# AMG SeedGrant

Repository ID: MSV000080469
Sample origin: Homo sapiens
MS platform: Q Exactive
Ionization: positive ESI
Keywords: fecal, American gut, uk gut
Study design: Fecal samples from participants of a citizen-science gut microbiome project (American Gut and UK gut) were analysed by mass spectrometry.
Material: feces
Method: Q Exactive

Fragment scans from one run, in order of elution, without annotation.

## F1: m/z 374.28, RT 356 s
(374.2762, 474) (356.2660, 1000) (338.2555, 246) (328.2622, 47) (320.2453, 46) (310.2589, 40) (262.1883, 27) (242.1980, 22) (228.1830, 34) (214.1664, 22) (147.1158, 21)

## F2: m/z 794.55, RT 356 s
(406.2946, 502) (389.2682, 1000) (371.2577, 904) (357.2417, 29) (353.2456, 72) (325.2523, 183) (309.2798, 30) (131.0857, 28)

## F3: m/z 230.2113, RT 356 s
(230.2112, 581) (212.2007, 362) (202.2164, 1000) (184.2060, 32)

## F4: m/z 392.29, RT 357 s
(392.2859, 53) (374.2726, 366) (372.2603, 23) (356.2657, 300) (338.2548, 107) (328.2644, 114) (326.2548, 55) (320.2451, 22) (310.2604, 206) (280.1622, 23) (177.1637, 33) (168.0374, 124) (167.0338, 207) (150.0267, 484) (149.0233, 1000) (146.1045, 24)

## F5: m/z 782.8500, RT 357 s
(759.3574, 573) (741.3427, 93) (736.3411, 221) (667.7720, 70) (461.1982, 1000) (301.0663, 67) (177.0914, 69) (153.0895, 55) (133.0858, 107) (93.8925, 51) (89.0605, 397) (89.0558, 69) (81.0344, 228)

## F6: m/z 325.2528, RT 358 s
(325.2521, 1000) (307.2415, 129) (265.1773, 20) (255.2100, 26) (229.1592, 6) (215.1787, 35) (213.1642, 24) (211.1481, 20) (205.1584, 50) (201.1637, 11) (199.1482, 22) (197.1324, 17) (187.1482, 34) (175.1483, 10) (165.1274, 36) (163.1484, 12) (161.1324, 31) (159.1166, 20) (147.1167, 220) (145.1010, 87) (135.1166, 15) (133.1010, 12) (131.0856, 17) (123.1168, 12) (123.0808, 6) (121.1013, 31) (119.0857, 17) (109.1015, 21) (107.0858, 29) (105.0701, 21) (95.0858, 25) (95.0495, 14) (93.0703, 15) (83.0497, 6) (81.0705, 14) (79.0548, 11)

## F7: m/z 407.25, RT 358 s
(390.2715, 442) (372.2610, 1000) (371.2572, 32) (354.2505, 124) (336.2398, 41) (330.1988, 132) (326.2556, 333) (325.2527, 24) (308.2444, 28) (270.1775, 24) (150.1358, 264) (149.1324, 192) (121.1013, 22) (108.0892, 27) (107.0857, 46)

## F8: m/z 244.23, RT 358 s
(244.2269, 830) (226.2162, 161) (202.2164, 1000) (184.2057, 128) (184.1698, 53) (87.0445, 56)

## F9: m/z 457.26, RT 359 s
(421.2346, 131) (365.2085, 21) (285.2421, 1000) (155.0102, 61) (95.0857, 21)

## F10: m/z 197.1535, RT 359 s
(197.1539, 28) (179.1432, 71) (169.1587, 22) (161.1323, 392) (141.1272, 21) (141.0909, 22) (137.1324, 274) (137.0961, 71) (135.1169, 198) (133.1012, 201) (127.0756, 46) (123.0806, 180) (121.1013, 90) (119.0857, 362) (113.0602, 41) (111.0808, 41) (109.1014, 151) (109.0651, 102) (107.0857, 82) (105.0702, 144) (101.0602, 24) (99.0807, 26) (99.0446, 24) (97.1017, 165) (97.0652, 67) (95.0859, 1000) (95.0496, 27) (93.0704, 123) (91.0547, 98) (85.0653, 70) (85.0289, 114) (83.0861, 298) (83.0497, 37) (81.0704, 757) (79.0548, 80)

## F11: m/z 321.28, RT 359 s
(321.2781, 1000) (303.2682, 456) (303.2310, 152) (285.2570, 303) (247.2422, 126) (203.1790, 121) (191.1793, 106) (189.1635, 95) (177.1638, 44) (165.1637, 54) (163.1482, 106) (161.1324, 90) (159.1167, 45) (151.1478, 117) (149.1325, 143) (147.1166, 121) (145.1012, 47) (137.1325, 103) (135.1169, 249) (133.1013, 209) (131.0856, 48) (123.1170, 300) (121.1013, 275) (119.0858, 188) (113.0599, 254) (109.1014, 359) (107.0859, 133) (105.0700, 105) (97.1016, 106) (95.0860, 637) (93.0703, 188) (91.0547, 99) (87.0446, 215) (83.0860, 148) (81.0704, 389) (79.0548, 113)

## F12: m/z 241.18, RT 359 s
(241.1780, 541) (223.1692, 601) (205.1586, 589) (187.1480, 511) (181.1584, 526) (177.1635, 1000) (167.1068, 50) (163.1480, 593) (163.0388, 330) (151.1114, 98) (149.0960, 54) (145.1009, 110) (141.1272, 157) (139.1117, 43) (139.0756, 57) (135.1163, 214) (133.1014, 55) (131.0856, 56) (129.0546, 43) (125.0961, 107) (123.1171, 142) (123.0811, 46) (121.1013, 616) (119.0860, 60) (111.0446, 54) (109.1017, 188) (107.0858, 296) (105.0703, 53) (105.0336, 227) (99.0808, 166) (97.1015, 182) (95.0859, 447) (93.0703, 271) (83.0861, 117) (81.0704, 431) (79.0549, 115)

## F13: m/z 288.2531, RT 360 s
(288.2530, 199) (246.2420, 30) (227.2002, 23) (226.2164, 1000) (106.0866, 151) (88.0762, 43)

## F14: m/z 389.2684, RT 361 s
(389.2677, 51) (371.2577, 1000) (353.2470, 251) (335.2363, 86) (325.2522, 725) (307.2413, 71) (213.1632, 24) (211.1483, 24) (199.1482, 21) (165.1274, 39) (161.1322, 20) (147.1167, 139) (145.1010, 55)

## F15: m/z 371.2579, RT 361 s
(371.2576, 754) (353.2469, 261) (335.2363, 114) (325.2522, 1000) (307.2415, 105) (243.1378, 22) (213.1637, 26) (211.1482, 42) (199.1481, 37) (197.1323, 25) (165.1273, 59) (161.1323, 38) (159.1166, 24) (147.1167, 309) (145.1010, 96)

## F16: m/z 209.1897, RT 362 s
(209.1898, 929) (191.1792, 1000) (163.1480, 59) (153.1273, 22) (149.1323, 231) (139.1113, 58) (135.1168, 436) (125.1325, 20) (125.0961, 60) (123.1168, 106) (121.1012, 335) (117.9595, 32) (113.0962, 21) (111.1170, 132) (111.0809, 85) (109.1015, 337) (107.0858, 203) (99.0807, 59) (97.1016, 164) (97.0651, 83) (95.0859, 360) (93.0702, 132) (85.0653, 63) (83.0860, 180) (81.0704, 220) (79.0549, 57)

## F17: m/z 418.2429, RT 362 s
(418.2464, 80) (401.2180, 101) (383.2585, 91) (371.2573, 23) (341.1954, 360) (337.2516, 26) (299.1839, 71) (281.2059, 32) (281.1744, 400) (239.1638, 216) (221.1533, 751) (203.1789, 25) (203.1431, 173) (185.1330, 81) (179.1428, 229) (175.1476, 31) (161.1324, 1000) (159.1167, 58) (145.0497, 101) (133.1013, 109) (121.1010, 149) (119.0856, 167) (107.0856, 33) (105.0703, 152) (95.0859, 59) (93.0704, 81) (91.0547, 62) (81.0705, 86) (79.0548, 33)

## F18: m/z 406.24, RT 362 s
(389.2681, 446) (371.2577, 1000) (353.2468, 128) (335.2366, 40) (329.1954, 69) (325.2522, 343) (307.2417, 27) (269.1745, 20) (149.1324, 212) (147.1167, 37) (107.0859, 37)

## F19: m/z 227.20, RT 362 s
(227.2004, 85) (209.1899, 417) (191.1793, 1000) (167.1793, 31) (167.1429, 70) (163.1477, 42) (157.1217, 33) (153.1273, 155) (149.1324, 260) (143.1070, 48) (139.1117, 245) (137.1326, 34) (135.1168, 519) (129.0909, 68) (125.1327, 45) (125.0962, 188) (123.1169, 92) (121.1013, 374) (115.0756, 82) (113.0962, 37) (111.1171, 182) (111.0807, 142) (109.1014, 302) (107.0858, 208) (101.0601, 38) (99.0808, 47) (97.1015, 301) (97.0652, 167) (95.0859, 309) (93.0703, 128) (85.1017, 151) (85.0653, 37) (83.0861, 758) (83.0498, 31) (81.0704, 240) (79.0547, 48)

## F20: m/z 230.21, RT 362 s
(230.2113, 818) (212.2006, 362) (202.2164, 1000) (184.2059, 53)

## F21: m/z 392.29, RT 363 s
(374.2731, 159) (356.2655, 122) (338.2556, 34) (328.2628, 55) (326.2559, 24) (310.2604, 91) (177.1641, 34) (168.0371, 135) (167.0338, 274) (150.0266, 486) (149.0233, 1000) (113.1329, 21)

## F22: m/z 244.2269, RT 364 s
(244.2269, 1000) (227.2003, 298) (226.2165, 139) (226.1806, 12) (202.2163, 383) (184.2056, 43) (184.1693, 51) (183.1742, 52) (109.1014, 39) (98.9128, 8) (95.0858, 54) (87.0446, 15) (86.0597, 9) (85.1017, 12) (83.0860, 62) (81.0705, 11) (78.9744, 8)

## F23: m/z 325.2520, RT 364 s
(325.2521, 1000) (307.2694, 6) (307.2407, 121) (265.1776, 8) (265.1404, 7) (255.2104, 21) (229.1585, 7) (215.1788, 26) (213.1641, 24) (211.1479, 11) (205.1578, 31) (200.1533, 6) (199.1482, 13) (197.1323, 20) (189.1629, 6) (187.1478, 11) (173.1321, 8) (165.1272, 40) (163.1474, 7) (161.1317, 24) (159.1165, 22) (147.1166, 188) (145.1009, 83) (135.8917, 6) (133.1014, 6) (131.9201, 6) (131.0860, 7) (123.1175, 6) (121.1016, 7) (119.0854, 10) (109.1015, 28) (107.0858, 9) (105.0700, 11) (95.0860, 11) (92.9478, 6) (81.0704, 6)

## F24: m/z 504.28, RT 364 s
(487.2520, 70) (486.3248, 36) (427.2319, 340) (367.2112, 303) (325.1996, 82) (307.1899, 281) (265.1794, 83) (247.1689, 1000) (229.1585, 219) (211.1484, 126) (201.1632, 55) (201.1274, 32) (187.1479, 269) (187.1117, 34) (185.1325, 39) (169.1013, 36) (159.1168, 38) (148.0598, 65) (147.1167, 160) (145.1013, 71) (133.1010, 80) (131.0854, 40) (121.1013, 47) (119.0857, 61) (109.1016, 37) (107.0859, 51) (105.0704, 39) (95.0861, 54) (93.0704, 39) (91.0546, 30) (81.0705, 38)

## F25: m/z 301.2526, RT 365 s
(301.2519, 1000) (283.2416, 152) (227.1789, 43) (213.1636, 53) (201.1629, 49) (199.1486, 33) (187.1477, 56) (185.1324, 51) (175.1479, 32) (173.1322, 46) (171.1166, 60) (163.1476, 33) (163.1117, 34) (161.1323, 50) (159.1161, 58) (151.1477, 35) (149.1321, 44) (149.0961, 53) (147.1166, 54) (145.1008, 76) (137.1325, 113) (135.1166, 62) (135.0803, 49) (133.1011, 62) (131.0855, 69) (123.1169, 194) (121.1015, 94) (121.0649, 44) (119.0855, 75) (109.1014, 168) (107.0857, 32) (95.0859, 321) (95.0494, 45) (93.0702, 38) (81.0704, 262) (81.0341, 111)

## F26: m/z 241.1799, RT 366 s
(241.1787, 578) (223.1690, 1000) (205.1586, 431) (200.2009, 87) (195.1747, 170) (187.1482, 424) (181.1586, 564) (177.1634, 269) (167.1063, 142) (163.1479, 700) (161.1323, 108) (153.0912, 149) (149.0963, 154) (145.1009, 80) (141.1272, 85) (137.0958, 115) (135.1168, 128) (135.0804, 138) (131.0857, 92) (125.0959, 54) (125.0599, 50) (123.1167, 143) (121.1012, 437) (115.0392, 143) (113.0601, 521) (111.1172, 92) (109.1013, 236) (107.0856, 262) (105.0337, 84) (97.1019, 87) (97.0653, 91) (95.0860, 320) (93.0704, 212) (87.0446, 82) (83.0860, 92) (81.0704, 313)

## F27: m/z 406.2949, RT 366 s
(406.2947, 34) (389.2680, 440) (371.2576, 1000) (353.2469, 127) (335.2364, 42) (329.1951, 61) (325.2521, 343) (307.2411, 27) (269.1739, 23) (149.1324, 172) (147.1167, 41) (107.0858, 33) (93.0703, 32)

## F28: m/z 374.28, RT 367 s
(374.2766, 359) (356.2662, 1000) (338.2556, 379) (320.2449, 77) (214.1668, 34)

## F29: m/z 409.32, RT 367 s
(374.2767, 578) (373.2737, 22) (356.2662, 1000) (355.2625, 29) (349.1987, 36) (338.2556, 299) (320.2447, 50)

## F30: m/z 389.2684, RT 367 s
(389.2682, 64) (371.2578, 1000) (353.2472, 251) (335.2367, 93) (325.2523, 815) (307.2417, 66) (213.1637, 26) (211.1483, 22) (165.1273, 41) (161.1324, 26) (147.1168, 155) (145.1011, 57)

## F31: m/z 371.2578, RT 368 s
(371.2578, 744) (353.2470, 273) (335.2365, 121) (325.2522, 1000) (317.2259, 24) (307.2416, 119) (243.1377, 28) (213.1632, 34) (211.1478, 44) (199.1481, 39) (165.1273, 59) (161.1322, 48) (159.1169, 26) (147.1167, 297) (145.1011, 117)

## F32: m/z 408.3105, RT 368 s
(408.3105, 359) (373.2733, 595) (355.2629, 1000) (337.2522, 292) (319.2417, 48) (213.1636, 22)

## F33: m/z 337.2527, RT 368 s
(337.2526, 1000) (319.2411, 162) (301.2482, 9) (301.2155, 12) (295.2056, 13) (279.2108, 26) (267.2094, 36) (263.1782, 8) (255.1740, 30) (243.1740, 14) (241.1588, 30) (237.1628, 16) (229.1588, 32) (227.1800, 16) (227.1432, 35) (225.1639, 23) (223.1483, 41) (217.1584, 13) (213.1638, 77) (211.1481, 37) (209.1325, 21) (199.1481, 20) (185.1327, 30) (171.1169, 14) (159.1167, 35) (157.1011, 17) (147.1169, 15) (145.1009, 14) (135.1169, 22) (121.1014, 39) (119.0856, 8) (109.1015, 17) (107.0858, 21) (95.0861, 23) (93.0703, 16) (81.0703, 15)

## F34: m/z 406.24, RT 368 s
(389.2682, 467) (371.2578, 1000) (353.2471, 119) (335.2368, 37) (329.1950, 55) (325.2522, 344) (307.2417, 25) (149.1325, 139) (147.1167, 38) (107.0858, 23) (93.0703, 21)

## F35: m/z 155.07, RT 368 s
(155.0702, 467) (131.9743, 113) (127.0754, 256) (125.0599, 116) (123.0443, 29) (113.9640, 288) (112.0521, 34) (97.0652, 95) (95.0496, 1000) (90.9479, 28) (83.0860, 29) (81.0342, 32)

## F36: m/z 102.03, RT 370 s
(97.0290, 37) (88.0237, 503) (79.0185, 1000)

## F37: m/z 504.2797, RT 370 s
(487.2525, 112) (427.2310, 371) (385.2225, 33) (367.2099, 329) (325.2020, 151) (307.2628, 30) (307.1907, 354) (289.1808, 36) (265.1799, 174) (247.1690, 1000) (229.1589, 223) (215.1278, 29) (211.1482, 127) (205.1585, 118) (201.1630, 31) (187.1481, 573) (187.1119, 32) (185.1330, 70) (169.1228, 85) (169.1020, 35) (159.1174, 66) (153.0916, 27) (147.1168, 234) (145.1011, 151) (133.1019, 73) (133.0863, 34) (131.0861, 85) (121.1018, 67) (119.0862, 83) (109.1020, 28) (107.0862, 81) (105.0706, 69) (95.0857, 126) (93.0708, 29) (89.0606, 63) (81.0707, 68)

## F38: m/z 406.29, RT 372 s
(389.2682, 471) (371.2578, 1000) (353.2472, 124) (335.2366, 47) (329.1945, 41) (325.2523, 354) (307.2418, 21) (149.1325, 109) (147.1167, 39)

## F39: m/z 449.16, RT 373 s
(444.1498, 370) (426.1390, 1000) (421.1337, 267) (408.1270, 83) (403.1230, 222) (383.0960, 73) (252.2029, 25) (183.1738, 65) (137.0457, 29) (98.9845, 38)

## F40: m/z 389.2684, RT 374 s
(389.2675, 89) (371.2577, 1000) (353.2470, 243) (335.2367, 94) (325.2522, 742) (307.2417, 70) (213.1633, 26) (211.1479, 21) (199.1483, 21) (165.1274, 38) (161.1326, 24) (147.1167, 143) (145.1010, 49)
